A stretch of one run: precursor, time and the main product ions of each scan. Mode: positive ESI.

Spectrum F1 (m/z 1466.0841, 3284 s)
718.575,270
719.629,492
720.664,379
731.613,421
732.607,971
733.572,117
734.613,999
735.722,454
746.647,451
747.697,400
748.711,333
749.672,63
760.719,122
761.783,66
915.742,77
917.665,836
918.675,685
1407.215,141

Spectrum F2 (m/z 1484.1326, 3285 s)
692.612,17
716.610,16
718.592,999
732.655,110
742.595,77
766.610,706
767.669,26
768.639,21
780.635,122
792.643,16
901.665,46
949.631,80
1425.079,50

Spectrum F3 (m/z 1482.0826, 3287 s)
690.703,50
716.642,652
730.610,96
734.717,193
735.688,427
736.731,254
740.830,74
745.790,77
746.733,372
747.741,452
748.750,273
760.806,61
761.884,59
764.694,50
766.679,999
780.720,106
899.869,50
1423.026,93

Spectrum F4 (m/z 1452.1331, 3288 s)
718.655,999
719.596,373
732.695,105
733.925,77
734.683,580
735.634,229
748.628,134
749.644,59
803.743,11
819.726,10
901.747,34
902.733,15
917.662,90
918.685,39
1393.074,37
1394.104,32

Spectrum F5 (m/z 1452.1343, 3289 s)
716.761,20
718.696,999
719.655,147
732.750,98
733.984,43
734.703,583
735.648,119
748.695,129
749.680,26
803.732,10
858.653,10
901.772,29
917.693,82
918.703,19
1393.191,39
1394.254,11

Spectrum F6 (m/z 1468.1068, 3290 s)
734.649,999
735.531,198
748.627,142
749.616,36
819.689,12
917.642,62
918.668,16
1409.039,25
1410.055,13

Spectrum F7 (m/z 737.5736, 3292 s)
125.000,25
184.073,999
185.077,357
186.078,278
187.081,34

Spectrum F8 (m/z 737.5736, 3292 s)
184.036,999
185.041,366
186.036,200
187.014,21
498.465,13

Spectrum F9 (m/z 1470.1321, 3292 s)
98.984,42
104.107,11
125.000,117
184.073,999
185.077,158
186.077,51
198.089,12

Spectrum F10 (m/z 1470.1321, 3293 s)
734.762,625
735.690,999
736.618,552
737.600,10
748.706,88
749.680,157
750.661,83
820.753,12
821.697,11
917.671,30
918.725,59
919.738,40
1411.159,60

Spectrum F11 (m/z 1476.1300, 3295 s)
718.609,15
734.616,918
742.625,999
748.629,137
756.661,139
757.649,11
758.627,17
917.700,73
925.638,52
1417.137,55

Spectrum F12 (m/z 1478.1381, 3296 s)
718.625,208
734.636,732
735.643,329
736.631,170
742.646,243
743.693,413
744.634,999
748.625,129
749.618,52
756.622,34
757.640,56
758.674,122
760.621,153
774.756,32
917.650,91
918.686,36
927.681,44
1419.101,75

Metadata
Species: Homo sapiens
MS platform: LTQ Orbitrap Velos
Study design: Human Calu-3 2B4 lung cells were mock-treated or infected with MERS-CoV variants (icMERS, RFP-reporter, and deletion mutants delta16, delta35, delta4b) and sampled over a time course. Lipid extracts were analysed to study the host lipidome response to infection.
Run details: material: Calu-3 2B4 cells; treatment: mock infection; method: lipidomics, positive mode; time: 18 hours
Study: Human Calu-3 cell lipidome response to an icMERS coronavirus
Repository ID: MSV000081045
